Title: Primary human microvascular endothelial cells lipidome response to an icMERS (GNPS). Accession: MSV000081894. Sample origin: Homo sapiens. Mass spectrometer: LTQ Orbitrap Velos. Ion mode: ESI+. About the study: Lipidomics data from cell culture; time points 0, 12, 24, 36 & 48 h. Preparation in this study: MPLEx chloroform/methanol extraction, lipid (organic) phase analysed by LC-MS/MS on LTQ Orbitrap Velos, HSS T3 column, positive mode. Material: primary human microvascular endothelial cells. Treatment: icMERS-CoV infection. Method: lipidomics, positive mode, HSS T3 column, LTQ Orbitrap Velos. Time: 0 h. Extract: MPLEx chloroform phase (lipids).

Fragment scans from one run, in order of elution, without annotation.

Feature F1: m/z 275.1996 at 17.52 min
1. 135.175 8
2. 149.111 25
3. 163.125 12
4. 177.153 17
5. 189.190 7
6. 191.123 67
7. 201.217 9
8. 205.134 36
9. 217.147 11
10. 219.121 33
11. 231.292 9
12. 257.219 100
13. 258.241 8
14. 275.202 94

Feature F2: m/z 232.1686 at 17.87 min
1. 71.922 17
2. 134.052 18
3. 135.147 49
4. 136.137 34
5. 155.179 16
6. 169.086 13
7. 172.836 26
8. 174.138 46
9. 175.123 65
10. 187.207 19
11. 203.257 31
12. 204.161 50
13. 205.178 83
14. 215.236 100

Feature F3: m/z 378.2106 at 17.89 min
1. 99.094 11
2. 111.067 16
3. 113.083 11
4. 115.102 18
5. 195.204 13
6. 196.099 10
7. 248.134 11
8. 294.254 11
9. 315.266 10
10. 322.195 13
11. 333.314 19
12. 343.191 9
13. 360.338 100
14. 361.316 75

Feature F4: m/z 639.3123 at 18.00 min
1. 369.181 17
2. 394.088 3
3. 395.091 3
4. 433.153 4
5. 526.182 8
6. 527.185 20
7. 582.244 21
8. 583.247 100
9. 611.324 20
10. 639.312 48

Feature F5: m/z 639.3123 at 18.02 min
1. 527.181 3
2. 582.315 23
3. 583.248 100
4. 611.316 30
5. 622.401 4

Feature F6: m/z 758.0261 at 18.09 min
1. 281.134 7
2. 340.001 100
3. 645.606 4
4. 646.656 11
5. 722.449 3
6. 739.849 3
7. 740.902 23
8. 741.741 4

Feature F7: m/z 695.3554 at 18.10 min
1. 227.202 5
2. 283.246 4
3. 309.306 6
4. 497.351 6
5. 498.382 4
6. 621.528 3
7. 632.409 4
8. 635.542 4
9. 637.573 6
10. 660.515 3
11. 665.296 4
12. 677.378 16
13. 678.347 27
14. 686.652 100

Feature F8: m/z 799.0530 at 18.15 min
1. 255.254 56
2. 256.245 18
3. 659.446 65
4. 693.282 16
5. 739.541 23
6. 753.631 38
7. 754.620 22
8. 763.629 26
9. 769.395 17
10. 772.664 15
11. 780.606 29
12. 781.675 100
13. 782.693 53
14. 790.231 33

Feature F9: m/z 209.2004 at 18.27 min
1. 100.140 4
2. 109.092 4
3. 121.084 5
4. 139.146 9
5. 149.027 60
6. 153.128 10
7. 163.209 4
8. 167.023 44
9. 173.214 4
10. 181.200 7
11. 182.218 15
12. 191.128 100
13. 209.202 21

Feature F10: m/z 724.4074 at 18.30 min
1. 171.134 30
2. 184.164 10
3. 539.464 26
4. 623.454 9
5. 638.643 19
6. 661.432 25
7. 664.454 10
8. 679.562 10
9. 689.411 100
10. 705.852 12
11. 706.639 34
12. 707.592 67
13. 715.375 10
14. 716.126 16

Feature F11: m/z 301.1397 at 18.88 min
1. 135.157 5
2. 149.051 15
3. 179.223 8
4. 189.137 16
5. 201.115 6
6. 217.131 100
7. 227.133 6
8. 231.254 6
9. 243.215 7
10. 245.169 22
11. 255.292 7
12. 273.244 8
13. 283.180 51
14. 284.342 5

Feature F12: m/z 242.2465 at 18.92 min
1. 56.936 5
2. 60.071 6
3. 144.116 7
4. 163.140 5
5. 171.214 6
6. 187.174 7
7. 189.220 34
8. 200.153 34
9. 206.248 16
10. 214.227 16
11. 215.145 9
12. 224.221 100
13. 225.154 89
14. 227.175 5

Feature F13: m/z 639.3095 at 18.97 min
1. 369.181 11
2. 393.085 4
3. 394.088 8
4. 395.090 7
5. 526.182 14
6. 527.185 31
7. 582.244 20
8. 583.247 100
9. 611.325 9
10. 639.312 21

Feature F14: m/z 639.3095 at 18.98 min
1. 582.432 21
2. 583.341 100
3. 611.403 15

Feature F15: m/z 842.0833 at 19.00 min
1. 339.989 39
2. 468.041 100
3. 486.037 13
4. 657.770 3
5. 823.907 6
6. 825.113 67

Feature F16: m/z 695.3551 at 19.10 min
1. 171.166 3
2. 227.228 5
3. 283.344 5
4. 309.314 5
5. 637.519 4
6. 665.216 5
7. 677.772 29
8. 678.521 12
9. 686.675 100
10. 687.588 3

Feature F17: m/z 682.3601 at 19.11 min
1. 255.233 11
2. 637.400 100
3. 664.691 5
4. 665.532 63
5. 673.891 6

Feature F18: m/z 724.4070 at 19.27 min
1. 364.359 27
2. 485.462 19
3. 539.557 48
4. 594.451 17
5. 660.763 25
6. 661.557 36
7. 665.515 29
8. 666.551 33
9. 689.570 45
10. 695.156 37
11. 698.269 20
12. 706.727 100
13. 707.613 100
14. 715.838 36

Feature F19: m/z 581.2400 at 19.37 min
1. 147.117 5
2. 239.046 6
3. 337.023 29
4. 393.085 43
5. 469.116 22
6. 525.179 100
7. 581.241 100

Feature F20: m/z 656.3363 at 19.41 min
1. 199.193 3
2. 463.405 4
3. 600.340 3
4. 605.515 3
5. 611.443 22
6. 638.693 18
7. 639.420 100

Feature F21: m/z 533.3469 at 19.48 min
1. 255.273 28
2. 391.681 14
3. 392.335 62
4. 399.171 8
5. 421.330 38
6. 473.403 13
7. 475.356 16
8. 477.468 17
9. 487.316 8
10. 488.395 8
11. 497.411 12
12. 515.388 100
13. 516.352 29
14. 524.712 22

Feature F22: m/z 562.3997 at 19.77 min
1. 231.167 4
2. 283.241 19
3. 475.357 6
4. 476.407 11
5. 499.352 8
6. 503.361 4
7. 504.438 5
8. 517.414 3
9. 527.102 6
10. 532.220 9
11. 544.497 16
12. 545.398 11
13. 553.960 100

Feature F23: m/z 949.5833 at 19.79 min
1. 251.035 7
2. 307.115 12
3. 363.165 56
4. 419.238 54
5. 475.276 100

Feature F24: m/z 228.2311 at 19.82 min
1. 170.180 2
2. 210.261 6
3. 211.176 31
4. 228.228 100

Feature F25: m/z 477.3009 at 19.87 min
1. 209.218 4
2. 269.198 6
3. 364.250 5
4. 365.295 7
5. 416.297 3
6. 419.400 8
7. 420.325 29
8. 421.255 100
9. 459.348 18
10. 460.291 5
11. 469.153 4

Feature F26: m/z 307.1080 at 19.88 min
1. 123.146 3
2. 205.181 4
3. 251.054 100
4. 288.317 5
5. 289.273 32

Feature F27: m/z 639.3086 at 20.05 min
1. 369.181 9
2. 394.088 4
3. 526.182 8
4. 527.185 19
5. 582.244 22
6. 583.247 100
7. 611.324 12
8. 639.312 39

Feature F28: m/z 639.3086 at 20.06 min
1. 582.366 20
2. 583.257 100
3. 611.333 17

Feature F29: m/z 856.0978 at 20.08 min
1. 339.986 30
2. 436.183 5
3. 481.068 3
4. 482.062 100
5. 500.037 26
6. 769.587 4
7. 838.940 50
8. 839.752 4

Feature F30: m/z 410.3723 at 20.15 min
1. 191.243 3
2. 268.275 4
3. 289.281 7
4. 298.122 4
5. 299.280 3
6. 350.400 6
7. 352.333 28
8. 354.316 6
9. 365.358 16
10. 369.044 28
11. 374.388 10
12. 392.373 100
13. 393.374 22
14. 410.370 47

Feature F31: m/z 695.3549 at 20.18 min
1. 227.106 5
2. 281.304 4
3. 283.239 10
4. 307.376 4
5. 309.284 7
6. 310.280 4
7. 635.507 4
8. 639.359 6
9. 664.913 4
10. 676.777 4
11. 677.792 25
12. 678.462 25
13. 686.416 100
14. 687.057 48

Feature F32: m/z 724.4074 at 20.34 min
1. 364.372 23
2. 637.274 21
3. 661.313 35
4. 663.557 17
5. 675.602 19
6. 678.551 18
7. 679.428 21
8. 689.650 23
9. 690.527 15
10. 705.924 19
11. 706.649 81
12. 707.571 100
13. 715.365 36
14. 716.178 46

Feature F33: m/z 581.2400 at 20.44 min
1. 147.117 5
2. 239.046 6
3. 295.109 3
4. 337.023 29
5. 393.086 43
6. 469.117 23
7. 525.179 100
8. 526.182 5
9. 581.241 96

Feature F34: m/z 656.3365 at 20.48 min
1. 611.278 30
2. 638.538 15
3. 639.355 100

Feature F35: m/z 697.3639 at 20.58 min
1. 340.072 6
2. 610.536 16
3. 622.609 4
4. 637.459 24
5. 639.372 100
6. 640.266 4
7. 641.711 5
8. 651.693 7
9. 662.543 5
10. 678.449 4
11. 679.499 19
12. 680.392 48
13. 688.745 10
14. 689.503 5

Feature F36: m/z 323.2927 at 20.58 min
1. 95.085 31
2. 109.101 55
3. 121.101 13
4. 123.116 72
5. 135.116 14
6. 137.132 25
7. 151.148 25
8. 163.148 15
9. 165.163 13
10. 265.252 35
11. 281.283 30
12. 305.246 13
13. 305.283 34
14. 323.296 100

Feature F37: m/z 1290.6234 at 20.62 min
1. 533.861 20
2. 668.552 16
3. 830.102 16
4. 944.533 25
5. 960.560 17
6. 972.724 29
7. 992.795 22
8. 1049.874 26
9. 1079.860 16
10. 1107.817 20
11. 1132.972 36
12. 1148.846 100
13. 1218.765 20
14. 1272.808 35

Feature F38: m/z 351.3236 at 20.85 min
1. 123.167 7
2. 127.023 11
3. 149.128 4
4. 151.182 15
5. 191.221 9
6. 205.186 5
7. 207.130 5
8. 239.182 47
9. 293.251 5
10. 295.234 17
11. 306.326 5
12. 315.259 12
13. 333.299 100
14. 335.367 14

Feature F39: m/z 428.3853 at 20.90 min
1. 98.984 9
2. 208.957 9
3. 215.104 6
4. 234.189 6
5. 298.305 7
6. 309.068 5
7. 309.274 9
8. 324.327 16
9. 325.328 100
10. 406.424 6

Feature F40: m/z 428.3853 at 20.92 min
1. 270.294 7
2. 318.909 14
3. 324.654 12
4. 325.352 66
5. 341.136 28
6. 347.291 19
7. 365.268 65
8. 372.396 11
9. 382.365 9
10. 383.292 78
11. 392.745 8
12. 393.431 22
13. 410.337 58
14. 411.368 100

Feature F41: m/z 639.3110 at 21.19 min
1. 181.026 6
2. 369.182 38
3. 377.090 6
4. 393.086 4
5. 394.089 7
6. 395.091 6
7. 433.153 9
8. 526.183 13
9. 527.186 30
10. 555.263 5
11. 582.245 20
12. 583.248 100
13. 611.325 32
14. 639.315 26

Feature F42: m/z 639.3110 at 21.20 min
1. 369.193 5
2. 582.502 26
3. 583.324 100
4. 611.424 68
5. 621.389 4

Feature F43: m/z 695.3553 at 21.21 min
1. 227.161 4
2. 283.294 4
3. 639.372 4
4. 664.908 4
5. 677.668 8
6. 678.635 12
7. 686.735 100

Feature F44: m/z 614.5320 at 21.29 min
1. 140.122 4
2. 460.457 11
3. 475.451 32
4. 501.510 9
5. 502.457 100
6. 503.414 4

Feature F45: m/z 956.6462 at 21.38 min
1. 309.287 41
2. 896.628 7
3. 939.061 12
4. 939.682 100

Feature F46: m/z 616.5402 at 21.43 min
1. 140.118 4
2. 460.491 3
3. 461.511 8
4. 462.498 5
5. 475.465 6
6. 476.467 24
7. 477.450 13
8. 502.535 28
9. 503.500 100
10. 504.456 48
11. 600.674 3

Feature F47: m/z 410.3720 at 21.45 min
1. 123.125 4
2. 280.277 5
3. 336.309 5
4. 351.423 3
5. 352.366 53
6. 353.342 5
7. 364.300 9
8. 365.408 11
9. 368.388 4
10. 369.279 26
11. 379.407 4
12. 382.435 3
13. 392.355 100
14. 393.293 26

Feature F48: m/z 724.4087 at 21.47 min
1. 283.345 17
2. 637.463 17
3. 638.426 28
4. 653.645 13
5. 661.392 55
6. 665.436 20
7. 670.151 14
8. 675.454 27
9. 688.589 14
10. 689.631 20
11. 694.996 16
12. 706.510 62
13. 707.616 100
14. 715.837 29

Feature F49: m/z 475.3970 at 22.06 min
1. 209.150 1
2. 289.061 1
3. 307.072 2
4. 321.275 4
5. 345.124 5
6. 363.135 7
7. 363.273 12
8. 401.186 6
9. 403.353 1
10. 419.197 10
11. 460.374 3
12. 475.398 100

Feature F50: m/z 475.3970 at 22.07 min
1. 321.288 13
2. 363.260 47
3. 364.281 6
4. 403.400 4
5. 419.222 100
6. 457.247 5
7. 460.396 13
8. 466.256 3

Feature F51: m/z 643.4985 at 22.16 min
1. 378.230 6
2. 445.263 10
3. 475.260 4
4. 490.383 5
5. 501.379 3
6. 531.381 100
7. 557.430 19
8. 587.486 4
9. 613.566 5

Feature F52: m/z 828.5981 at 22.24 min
1. 309.305 48
2. 353.266 4
3. 441.318 4
4. 810.961 10
5. 811.626 100

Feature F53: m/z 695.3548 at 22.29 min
1. 149.063 4
2. 308.369 6
3. 311.325 10
4. 465.660 4
5. 510.535 4
6. 590.668 5
7. 619.670 6
8. 635.517 35
9. 637.473 5
10. 639.358 10
11. 665.456 10
12. 677.545 26
13. 678.513 83
14. 686.787 100

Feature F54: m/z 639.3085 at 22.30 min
1. 369.181 4
2. 393.085 5
3. 394.088 8
4. 395.091 7
5. 526.182 15
6. 527.185 30
7. 582.244 21
8. 583.247 100
9. 611.325 3
10. 639.310 16

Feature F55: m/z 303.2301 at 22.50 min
1. 135.164 4
2. 149.080 8
3. 173.190 4
4. 177.161 6
5. 191.128 12
6. 201.143 100
7. 217.264 5
8. 219.128 15
9. 233.187 6
10. 245.290 4
11. 247.190 5
12. 285.293 31

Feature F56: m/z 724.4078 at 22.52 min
1. 233.148 20
2. 364.268 30
3. 581.800 18
4. 638.440 22
5. 661.611 29
6. 664.532 19
7. 665.537 32
8. 679.010 24
9. 688.625 20
10. 689.628 26
11. 705.661 28
12. 706.622 86
13. 707.659 100
14. 715.893 63

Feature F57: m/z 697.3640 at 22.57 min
1. 283.238 16
2. 305.362 8
3. 323.349 57
4. 339.992 12
5. 599.674 9
6. 609.889 7
7. 610.558 21
8. 637.424 33
9. 638.611 9
10. 639.421 36
11. 679.342 44
12. 680.400 100
13. 686.210 10
14. 688.673 11

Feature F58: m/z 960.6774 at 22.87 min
1. 309.281 45
2. 353.291 5
3. 441.257 5
4. 899.714 4
5. 900.677 12
6. 942.678 6
7. 943.675 100

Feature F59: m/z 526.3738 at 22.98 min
1. 184.082 11
2. 185.052 6
3. 186.141 4
4. 465.271 3
5. 469.164 18
6. 470.142 100
7. 471.100 10
8. 506.435 3
9. 507.362 3
10. 508.379 81
11. 509.348 6

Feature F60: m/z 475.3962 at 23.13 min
1. 321.290 15
2. 363.258 51
3. 364.288 7
4. 403.329 4
5. 419.176 100
6. 457.363 6
7. 460.358 12
8. 461.371 3
